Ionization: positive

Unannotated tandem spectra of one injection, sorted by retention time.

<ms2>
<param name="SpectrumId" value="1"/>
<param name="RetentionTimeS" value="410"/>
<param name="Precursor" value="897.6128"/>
<moz>112.061 130.981 139.152 183.093 184.073 198.131 227.095 246.143 282.275 418.331 436.354 437.357 451.362 489.370 495.324 499.356 515.328 530.388 699.422 797.842 893.307 893.514 893.648 894.598 895.475 895.520 895.562 897.612</moz>
<y>2 2 2 3 2 2 2 2 2 2 6 3 2 3 2 2 3 3 2 2 2 3 5 2 3 4 4 100</y>
</ms2>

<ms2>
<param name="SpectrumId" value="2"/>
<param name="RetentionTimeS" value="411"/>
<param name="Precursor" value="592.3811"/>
<moz>89.060 102.068 121.100 133.086 134.076 139.035 146.093 159.115 173.140 199.124 221.142 243.157 265.160 276.158 282.286 295.259 411.363 423.378 507.256 573.387 581.394 581.897 582.449 589.286 589.429 589.874 590.422 592.380</moz>
<y>7 2 2 6 2 2 3 3 2 3 2 2 3 2 4 2 3 2 2 2 3 3 2 3 47 7 22 100</y>
</ms2>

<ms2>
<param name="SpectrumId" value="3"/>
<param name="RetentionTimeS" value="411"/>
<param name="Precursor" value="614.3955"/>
<moz>81.067 87.042 89.060 99.118 133.083 137.101 157.106 175.083 177.110 187.113 213.165 251.066 254.140 285.085 330.249 347.217 413.262 435.311 469.281 540.077 569.336 603.900 611.427 611.917 612.421 612.461 612.889 614.392</moz>
<y>4 8 7 4 6 4 4 4 7 5 4 5 6 4 4 5 4 4 4 5 5 5 7 11 9 8 7 100</y>
</ms2>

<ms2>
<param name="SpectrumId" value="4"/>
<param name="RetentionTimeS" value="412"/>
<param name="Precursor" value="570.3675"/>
<moz>85.103 89.060 97.100 102.069 133.084 135.083 146.090 155.099 177.112 198.229 199.126 221.137 254.143 340.195 371.230 413.335 418.348 552.106 553.435 559.376 559.870 567.356 567.883 568.330 568.371 568.393 568.456 570.366</moz>
<y>3 3 1 2 5 1 2 3 4 2 3 2 2 2 2 1 2 1 2 3 1 7 4 2 5 6 2 100</y>
</ms2>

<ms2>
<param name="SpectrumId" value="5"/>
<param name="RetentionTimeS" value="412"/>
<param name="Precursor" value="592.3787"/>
<moz>89.059 133.086 141.166 155.105 177.114 188.099 232.130 276.160 281.296 289.158 298.175 308.235 574.527 581.389 581.895 589.432 589.902 590.412 590.520 592.378</moz>
<y>3 4 3 2 8 2 4 3 3 3 3 2 2 7 5 52 8 16 3 100</y>
</ms2>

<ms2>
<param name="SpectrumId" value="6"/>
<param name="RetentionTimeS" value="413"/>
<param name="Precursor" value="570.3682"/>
<moz>87.042 89.060 133.088 144.074 155.101 166.090 177.111 188.107 197.227 210.116 254.139 276.156 371.240 375.191 385.306 412.356 533.408 537.345 553.433 559.378 559.890 566.882 567.357 567.422 567.889 568.401 568.849 570.366</moz>
<y>3 10 8 2 2 2 10 4 2 4 3 2 2 1 1 2 2 1 2 3 5 2 7 2 6 5 2 100</y>
</ms2>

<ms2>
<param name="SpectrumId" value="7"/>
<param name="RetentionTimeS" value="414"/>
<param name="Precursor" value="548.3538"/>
<moz>89.059 102.068 133.086 141.165 155.105 159.089 177.113 199.126 203.193 221.140 232.130 275.224 308.234 345.063 377.223 393.346 439.251 439.760 537.360 537.865 545.352 545.402 545.872 546.375 546.846 548.355</moz>
<y>3 1 3 2 1 1 4 1 1 1 1 1 1 1 1 2 3 2 2 3 6 23 4 9 2 100</y>
</ms2>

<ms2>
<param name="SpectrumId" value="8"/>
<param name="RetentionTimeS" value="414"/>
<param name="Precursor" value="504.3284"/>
<moz>85.100 89.060 102.068 124.082 133.087 166.090 177.111 188.105 197.229 199.125 210.118 221.138 225.137 232.131 265.169 276.153 285.278 308.219 377.213 395.226 395.729 493.335 493.838 501.333 501.373 501.825 502.356 504.328</moz>
<y>2 4 2 1 8 5 5 3 1 2 3 2 1 2 1 1 1 1 1 3 1 4 1 6 8 4 4 100</y>
</ms2>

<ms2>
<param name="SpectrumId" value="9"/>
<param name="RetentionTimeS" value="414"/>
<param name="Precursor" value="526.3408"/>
<moz>85.103 89.060 133.087 134.092 141.162 155.097 166.093 177.114 188.101 232.132 276.155 308.228 310.312 311.315 329.309 352.246 371.239 371.359 377.212 417.242 509.400 515.351 515.861 523.335 523.836 524.330 524.447 526.340</moz>
<y>1 6 7 2 1 2 2 4 1 2 1 1 4 1 2 1 1 2 1 1 1 4 3 3 4 3 1 100</y>
</ms2>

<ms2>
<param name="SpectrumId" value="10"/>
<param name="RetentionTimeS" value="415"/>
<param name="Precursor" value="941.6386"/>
<moz>133.085 399.363 574.360 931.664 937.602 937.680 938.680 939.687 941.636</moz>
<y>1 1 1 1 1 2 1 1 100</y>
</ms2>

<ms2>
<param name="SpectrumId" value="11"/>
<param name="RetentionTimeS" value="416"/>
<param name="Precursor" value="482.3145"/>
<moz>80.053 85.102 89.060 99.116 124.082 133.085 141.166 144.079 155.102 166.090 175.094 177.113 188.102 199.127 210.115 221.137 232.129 254.150 276.155 373.212 373.721 471.321 471.825 479.309 479.346 479.806 480.348 482.315</moz>
<y>1 1 6 1 1 4 1 2 1 2 1 5 2 1 1 2 2 1 1 3 1 3 1 4 2 4 2 100</y>
</ms2>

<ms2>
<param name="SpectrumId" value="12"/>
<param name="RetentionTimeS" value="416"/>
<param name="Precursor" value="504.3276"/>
<moz>89.059 90.069 113.064 124.082 133.088 155.100 166.087 175.098 177.112 188.100 199.127 210.118 232.128 254.144 330.247 333.187 395.222 395.731 465.325 493.335 493.834 494.335 501.375 501.815 502.346 502.382 502.430 504.327</moz>
<y>7 1 1 1 9 1 5 1 3 3 1 1 2 2 1 2 2 1 1 3 3 1 13 3 4 5 1 100</y>
</ms2>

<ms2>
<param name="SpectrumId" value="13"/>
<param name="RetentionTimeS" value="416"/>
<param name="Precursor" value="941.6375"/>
<moz>177.113 465.335 615.434 937.684 938.678 939.536 939.647 939.686 941.639</moz>
<y>1 1 1 3 2 1 1 1 100</y>
</ms2>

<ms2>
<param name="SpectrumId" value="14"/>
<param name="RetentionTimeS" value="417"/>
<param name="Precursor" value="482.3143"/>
<moz>80.055 83.084 85.102 89.061 131.079 133.084 155.104 166.091 177.111 188.104 199.124 210.121 221.136 232.132 254.140 276.162 333.193 373.214 373.719 471.324 471.822 479.308 479.353 479.417 479.815 480.301 480.343 482.315</moz>
<y>1 2 2 4 1 5 1 1 5 4 1 2 1 2 2 1 1 4 2 4 1 3 4 1 4 1 2 100</y>
</ms2>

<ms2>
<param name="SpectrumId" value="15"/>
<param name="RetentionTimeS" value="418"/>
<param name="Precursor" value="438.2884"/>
<moz>80.054 89.060 97.102 113.133 124.080 133.087 146.093 151.091 155.100 158.094 177.114 188.137 199.126 221.143 232.137 233.072 329.189 340.208 421.347 422.363 427.307 435.280 435.369 435.781 436.281 436.322 436.361 438.288</moz>
<y>1 6 1 1 1 7 1 1 3 1 4 1 2 1 1 1 1 1 1 1 1 3 1 5 1 1 1 100</y>
</ms2>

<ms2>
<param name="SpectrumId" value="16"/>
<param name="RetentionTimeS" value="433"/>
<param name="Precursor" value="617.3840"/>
<moz>89.061 133.088 166.090 188.099 212.916 245.936 246.922 247.934 267.944 269.936 274.931 285.952 287.949 289.945 290.928 331.954 349.966 393.969 413.980 455.989 457.987 475.997 477.990 540.006 558.020 615.379 615.728 617.382</moz>
<y>11 11 7 8 8 19 12 12 7 8 7 8 7 14 10 13 10 10 14 14 7 7 10 34 13 10 11 100</y>
</ms2>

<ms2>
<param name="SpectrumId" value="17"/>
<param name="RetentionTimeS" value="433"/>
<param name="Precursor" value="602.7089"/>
<moz>85.099 89.060 117.092 133.087 144.078 166.089 177.113 188.100 210.117 221.141 232.132 278.227 309.174 313.300 320.184 322.244 333.183 366.280 421.250 595.374 595.711 596.052 599.405 600.418 601.056 602.709</moz>
<y>3 9 3 12 2 5 9 4 3 2 3 2 4 3 2 3 2 2 3 3 7 2 3 4 10 100</y>
</ms2>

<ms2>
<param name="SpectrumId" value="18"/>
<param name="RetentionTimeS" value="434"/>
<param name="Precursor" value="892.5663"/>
<moz>87.044 89.058 133.082 177.110 221.139 226.264 283.269 284.268 369.296 396.355 418.344 446.357 447.337 495.334 495.382 497.360 546.419 547.339 639.355 829.476 859.549 882.090 888.572 888.628 889.555 890.092 890.589 892.566</moz>
<y>2 3 3 1 2 1 7 2 3 2 4 2 2 2 1 2 3 2 2 2 1 1 2 2 5 14 20 100</y>
</ms2>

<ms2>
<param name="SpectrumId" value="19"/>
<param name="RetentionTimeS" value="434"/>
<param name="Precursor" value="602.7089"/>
<moz>89.061 99.121 133.084 144.078 166.089 177.114 188.106 210.117 221.139 232.130 254.146 322.237 344.260 377.216 398.939 465.262 594.064 595.378 595.715 599.407 600.407 600.701 601.053 602.708</moz>
<y>9 2 5 4 4 5 4 3 4 4 3 2 2 2 2 3 2 5 2 5 3 4 10 100</y>
</ms2>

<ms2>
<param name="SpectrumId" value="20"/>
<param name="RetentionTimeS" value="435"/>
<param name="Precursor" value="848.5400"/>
<moz>89.060 117.091 133.084 134.086 177.118 183.207 243.150 283.265 284.265 320.183 421.240 424.357 425.346 446.322 479.350 595.324 736.436 815.531 816.044 833.862 837.561 838.044 844.599 845.512 846.063 846.303 846.563 848.538</moz>
<y>2 1 3 1 1 1 1 6 1 1 1 1 1 1 1 1 1 1 1 1 1 1 1 1 15 1 13 100</y>
</ms2>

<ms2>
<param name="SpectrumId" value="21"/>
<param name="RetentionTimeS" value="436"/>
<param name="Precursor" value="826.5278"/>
<moz>89.059 133.085 161.116 177.111 199.129 221.139 265.172 283.258 287.179 333.180 793.518 815.530 816.037 822.565 823.071 823.575 824.048 824.550 826.527</moz>
<y>2 3 1 1 1 1 1 2 1 1 1 2 1 1 1 4 17 18 100</y>
</ms2>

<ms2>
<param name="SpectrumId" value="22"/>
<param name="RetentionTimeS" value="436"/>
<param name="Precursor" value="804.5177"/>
<moz>89.059 133.088 134.088 177.111 221.143 265.170 283.262 284.267 309.192 377.215 485.308 551.304 727.404 785.575 793.517 801.502 801.553 802.032 802.539 804.513</moz>
<y>3 4 1 3 1 1 5 2 2 1 1 1 1 1 2 1 2 18 13 100</y>
</ms2>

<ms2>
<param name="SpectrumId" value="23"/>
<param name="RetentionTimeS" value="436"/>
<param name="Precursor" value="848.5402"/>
<moz>89.060 133.085 144.077 175.096 177.111 221.136 225.257 243.152 283.264 284.269 313.320 377.214 424.351 446.333 471.325 527.385 595.321 748.836 749.476 804.505 816.033 837.556 844.578 845.506 845.554 846.059 846.562 848.540</moz>
<y>6 9 3 1 2 2 1 1 9 1 1 2 3 1 1 1 1 1 1 1 3 1 1 2 1 15 15 100</y>
</ms2>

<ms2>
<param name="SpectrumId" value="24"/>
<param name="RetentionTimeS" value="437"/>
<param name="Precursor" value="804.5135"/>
<moz>89.060 133.085 177.112 221.138 243.149 265.168 283.266 284.268 793.524 794.029 801.519 802.034 802.539 804.514</moz>
<y>2 2 3 2 1 2 5 2 1 1 1 21 17 100</y>
</ms2>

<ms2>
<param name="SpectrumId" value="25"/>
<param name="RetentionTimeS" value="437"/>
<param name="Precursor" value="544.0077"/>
<moz>89.061 124.081 133.086 144.081 146.094 155.100 166.091 177.113 188.106 199.125 210.117 221.139 276.156 377.214 525.299 536.680 537.346 540.863 541.360 541.406 542.003 542.336 542.417 544.007</moz>
<y>4 3 7 3 3 2 5 6 6 2 4 5 2 3 2 2 2 3 3 2 7 6 2 100</y>
</ms2>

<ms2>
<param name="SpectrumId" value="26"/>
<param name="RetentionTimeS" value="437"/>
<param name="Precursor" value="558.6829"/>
<moz>85.102 89.060 133.085 142.166 144.077 166.093 177.110 188.104 210.113 212.141 221.138 232.130 254.145 265.162 276.160 279.824 323.843 344.253 377.221 388.280 551.354 555.385 556.398 556.677 557.018 558.681</moz>
<y>2 10 11 2 2 4 7 7 2 2 3 3 2 2 2 2 2 2 3 2 2 2 3 5 6 100</y>
</ms2>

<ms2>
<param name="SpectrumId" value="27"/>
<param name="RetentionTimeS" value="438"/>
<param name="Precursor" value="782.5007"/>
<moz>89.060 133.085 177.111 221.137 243.152 269.288 283.262 419.327 749.501 771.512 772.011 779.547 780.023 780.524 782.500</moz>
<y>3 3 3 2 1 1 3 1 1 1 1 4 22 19 100</y>
</ms2>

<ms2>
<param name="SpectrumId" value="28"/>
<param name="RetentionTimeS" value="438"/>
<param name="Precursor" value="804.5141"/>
<moz>85.099 89.060 117.090 133.086 155.100 177.111 184.075 210.116 221.137 254.147 265.168 283.263 333.187 357.339 397.350 419.319 551.300 617.442 771.513 772.003 793.526 794.019 800.562 801.067 801.542 802.035 802.536 804.512</moz>
<y>1 1 1 2 1 2 2 1 2 1 1 5 1 1 1 1 1 1 2 1 1 1 1 1 1 17 16 100</y>
</ms2>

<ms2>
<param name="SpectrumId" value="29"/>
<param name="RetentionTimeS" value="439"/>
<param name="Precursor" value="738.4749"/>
<moz>89.059 131.080 133.087 144.077 177.112 188.104 199.122 221.137 265.169 283.264 357.337 369.313 705.975 727.480 727.983 728.483 735.471 735.526 735.997 736.498 738.474</moz>
<y>2 1 3 1 4 1 1 2 1 3 1 1 1 3 2 1 2 3 18 18 100</y>
</ms2>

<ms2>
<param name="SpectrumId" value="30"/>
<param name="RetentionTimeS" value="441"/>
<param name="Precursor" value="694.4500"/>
<moz>89.060 124.081 133.085 155.095 177.111 199.126 221.139 243.152 254.145 265.167 283.263 284.268 683.459 683.959 691.494 691.970 692.474 694.448</moz>
<y>4 1 4 1 2 1 2 1 1 1 3 1 3 2 4 16 13 100</y>
</ms2>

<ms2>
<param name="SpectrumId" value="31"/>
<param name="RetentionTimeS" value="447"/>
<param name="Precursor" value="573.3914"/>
<moz>85.099 87.046 89.061 133.085 144.077 161.118 166.090 177.111 188.101 210.117 221.137 232.126 254.142 276.159 300.218 333.187 344.250 377.215 421.241 461.286 461.771 569.879 570.362 570.852 571.351 571.411 571.858 573.395</moz>
<y>16 23 87 100 54 15 56 42 51 53 20 39 50 22 21 23 19 22 24 14 14 16 33 23 24 32 18 43</y>
</ms2>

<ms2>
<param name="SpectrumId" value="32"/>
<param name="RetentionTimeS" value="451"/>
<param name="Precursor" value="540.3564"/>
<moz>89.060 99.118 124.081 131.071 133.087 134.088 144.076 155.100 166.090 177.112 188.105 199.094 199.126 210.120 221.135 237.158 254.142 265.162 283.261 417.235 417.744 529.365 529.868 537.432 537.880 538.379 538.454 540.356</moz>
<y>5 1 1 1 6 1 1 2 2 4 2 1 2 1 1 1 2 1 1 1 1 2 2 1 2 2 6 100</y>
</ms2>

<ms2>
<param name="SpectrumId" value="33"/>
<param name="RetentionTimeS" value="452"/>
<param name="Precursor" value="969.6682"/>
<moz>133.088 477.332 965.720 969.668</moz>
<y>1 1 2 100</y>
</ms2>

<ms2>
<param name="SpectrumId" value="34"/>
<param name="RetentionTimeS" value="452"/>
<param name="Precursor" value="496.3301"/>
<moz>85.102 89.061 113.075 117.084 133.084 144.073 146.096 155.099 166.090 177.111 188.107 199.128 210.119 221.136 232.129 310.309 311.250 313.284 373.211 421.342 437.336 479.247 479.389 493.421 493.832 494.322 494.360 496.330</moz>
<y>2 9 1 1 7 2 1 2 2 3 2 1 1 2 1 1 1 1 2 1 1 1 1 1 2 1 3 100</y>
</ms2>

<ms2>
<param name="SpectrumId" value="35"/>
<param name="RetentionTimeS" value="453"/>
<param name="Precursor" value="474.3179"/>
<moz>83.088 85.098 89.059 99.119 102.067 124.082 133.088 155.096 166.090 177.112 178.112 188.110 199.126 205.197 221.142 254.141 263.200 283.257 309.282 340.207 419.237 421.243 425.343 453.338 471.303 471.367 472.363 474.318</moz>
<y>2 2 6 2 2 2 6 4 2 5 1 1 2 2 2 2 1 1 4 1 1 1 2 1 2 4 2 100</y>
</ms2>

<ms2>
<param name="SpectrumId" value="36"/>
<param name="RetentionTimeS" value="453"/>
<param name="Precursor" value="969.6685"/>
<moz>375.199 477.336 478.341 523.358 529.343 932.700 965.594 965.649 965.722 966.718 967.648 967.708 969.669</moz>
<y>1 1 1 1 1 1 1 1 4 2 1 1 100</y>
</ms2>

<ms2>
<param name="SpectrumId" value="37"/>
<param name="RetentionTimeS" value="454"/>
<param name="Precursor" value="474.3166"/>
<moz>80.054 89.059 93.071 102.067 123.116 133.088 155.103 157.105 169.109 175.093 177.112 188.104 221.137 283.257 298.172 309.278 333.184 351.198 352.225 362.221 453.327 455.350 463.837 471.313 471.355 471.805 472.349 474.317</moz>
<y>1 8 1 2 1 6 3 1 1 1 2 2 1 1 1 5 1 2 1 1 1 1 1 2 3 1 1 100</y>
</ms2>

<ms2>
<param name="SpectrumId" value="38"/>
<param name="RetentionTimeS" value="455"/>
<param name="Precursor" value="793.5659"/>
<moz>184.075 251.128 789.494 789.619 790.007 790.539 791.470 791.533 793.565</moz>
<y>1 1 1 1 1 1 1 1 100</y>
</ms2>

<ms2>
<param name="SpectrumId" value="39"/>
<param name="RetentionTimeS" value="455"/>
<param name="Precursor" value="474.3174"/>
<moz>81.073 83.090 89.059 99.116 133.087 155.099 162.135 166.090 177.114 210.114 217.143 219.223 221.141 221.164 282.273 309.291 313.310 314.271 351.195 427.360 455.362 455.397 457.371 458.373 463.327 471.342 472.347 474.317</moz>
<y>1 2 6 3 7 3 2 2 3 3 3 2 3 3 2 2 2 1 5 2 3 2 4 2 1 3 2 100</y>
</ms2>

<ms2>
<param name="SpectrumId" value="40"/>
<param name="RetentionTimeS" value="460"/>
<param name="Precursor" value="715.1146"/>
<moz>89.057 117.093 133.085 171.071 177.114 184.072 377.209 443.300 477.295 494.672 549.812 615.089 656.605 702.501 707.464 707.783 711.476 711.538 712.459 712.590 713.130 713.464 715.114</moz>
<y>4 3 4 3 8 3 2 3 2 3 3 3 3 2 9 6 5 3 3 2 17 28 100</y>
</ms2>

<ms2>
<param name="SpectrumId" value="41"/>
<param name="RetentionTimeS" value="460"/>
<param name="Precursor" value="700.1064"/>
<moz>85.103 89.057 117.090 133.085 134.091 144.078 177.113 190.144 221.139 276.159 380.781 441.328 680.492 683.522 684.542 686.102 691.796 692.772 693.109 693.436 696.441 696.492 697.453 697.536 698.444 700.103</moz>
<y>3 10 3 14 3 3 13 3 3 3 2 3 3 5 3 3 3 5 3 4 4 2 7 4 29 100</y>
</ms2>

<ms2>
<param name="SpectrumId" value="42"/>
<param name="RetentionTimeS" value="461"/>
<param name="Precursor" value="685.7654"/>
<moz>89.060 111.115 124.079 133.085 134.091 155.102 166.090 177.113 210.112 221.114 221.138 232.132 265.162 309.183 313.309 314.315 357.339 378.930 671.084 678.096 678.429 678.761 682.790 683.451 683.528 683.774 684.109 685.763</moz>
<y>7 2 2 9 2 2 2 8 1 1 2 4 3 4 4 2 2 1 2 3 1 2 2 3 7 21 13 100</y>
</ms2>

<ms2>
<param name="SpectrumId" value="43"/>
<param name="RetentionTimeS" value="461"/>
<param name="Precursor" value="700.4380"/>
<moz>89.059 133.087 155.097 155.175 177.111 235.784 258.252 265.158 276.155 342.179 375.230 377.216 455.335 639.500 648.358 663.411 671.433 683.531 685.777 686.106 686.459 693.452 697.420 698.446 698.564 698.790 700.439</moz>
<y>11 13 3 3 12 3 3 4 3 3 3 3 4 3 3 3 5 7 4 5 3 4 3 16 3 10 100</y>
</ms2>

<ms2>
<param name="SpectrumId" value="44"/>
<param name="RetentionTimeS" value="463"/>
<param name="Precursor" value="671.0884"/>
<moz>89.059 117.091 133.082 144.079 166.091 177.113 183.205 188.103 210.118 221.134 232.130 254.143 507.281 613.319 649.076 656.753 663.444 664.092 664.430 667.459 668.409 668.950 669.100 669.435 671.086</moz>
<y>4 3 3 2 7 6 1 4 4 2 2 3 2 1 2 2 2 2 2 2 1 2 15 17 100</y>
</ms2>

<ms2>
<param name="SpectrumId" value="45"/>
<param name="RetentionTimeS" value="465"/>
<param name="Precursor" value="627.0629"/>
<moz>89.061 133.085 144.078 166.089 177.113 188.101 210.116 221.139 232.131 254.144 265.169 276.156 279.820 298.167 314.245 333.190 336.259 363.925 419.224 619.398 619.731 623.038 624.036 625.075 625.411 627.063</moz>
<y>3 4 3 3 4 5 5 2 4 2 2 2 1 2 2 3 2 2 2 4 4 1 7 9 11 100</y>
</ms2>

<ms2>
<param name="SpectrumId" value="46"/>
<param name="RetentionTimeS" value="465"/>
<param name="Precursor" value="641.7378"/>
<moz>89.060 117.089 133.085 144.080 166.090 177.112 188.107 199.123 210.112 219.119 232.132 254.143 298.164 310.309 313.307 314.243 333.189 363.921 632.047 634.073 634.403 634.745 639.450 639.503 639.652 639.749 640.090 641.737</moz>
<y>7 2 3 1 3 5 2 1 2 2 2 2 2 1 2 1 1 1 1 2 1 2 3 4 1 13 6 100</y>
</ms2>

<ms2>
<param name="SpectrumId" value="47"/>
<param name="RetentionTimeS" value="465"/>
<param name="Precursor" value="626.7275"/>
<moz>83.086 89.061 133.085 144.078 166.088 177.110 188.106 210.117 221.138 232.128 247.933 254.142 276.160 377.211 421.244 541.010 612.404 619.405 619.730 620.057 623.031 623.445 624.035 624.719 625.073 626.726</moz>
<y>1 4 3 2 5 2 2 6 2 5 3 2 1 2 1 2 2 2 3 2 18 2 12 1 9 100</y>
</ms2>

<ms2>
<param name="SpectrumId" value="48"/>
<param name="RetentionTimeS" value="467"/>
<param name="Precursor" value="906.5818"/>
<moz>87.044 89.059 133.087 144.077 177.111 221.141 233.066 254.141 290.170 311.294 312.302 333.188 341.340 618.385 670.579 840.540 873.573 874.078 874.580 885.062 895.625 903.125 903.518 903.565 904.100 904.533 904.607 906.579</moz>
<y>1 2 2 1 2 1 1 1 1 2 2 1 1 1 1 1 2 1 1 1 1 1 1 1 9 1 7 100</y>
</ms2>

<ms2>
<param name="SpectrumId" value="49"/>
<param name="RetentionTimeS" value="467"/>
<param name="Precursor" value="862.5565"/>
<moz>87.041 89.059 102.069 117.092 127.146 133.087 177.111 210.119 221.140 333.187 377.216 385.368 833.467 852.059 859.576 860.078 860.580 862.555</moz>
<y>1 1 1 1 1 2 1 1 1 1 1 1 1 1 1 8 12 100</y>
</ms2>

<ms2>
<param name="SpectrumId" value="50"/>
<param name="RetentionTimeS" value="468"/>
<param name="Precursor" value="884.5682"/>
<moz>89.058 133.084 144.078 177.112 851.571 852.055 862.566 873.566 874.071 880.514 880.601 881.610 882.089 882.591 884.568</moz>
<y>2 2 1 2 2 2 1 1 1 1 15 7 11 16 100</y>
</ms2>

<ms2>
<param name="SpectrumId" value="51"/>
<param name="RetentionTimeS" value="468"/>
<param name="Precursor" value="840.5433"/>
<moz>89.060 133.085 177.113 199.124 221.136 243.153 265.166 829.547 836.577 837.514 837.582 838.066 838.566 840.542</moz>
<y>1 4 1 1 1 1 1 1 4 1 3 13 16 100</y>
</ms2>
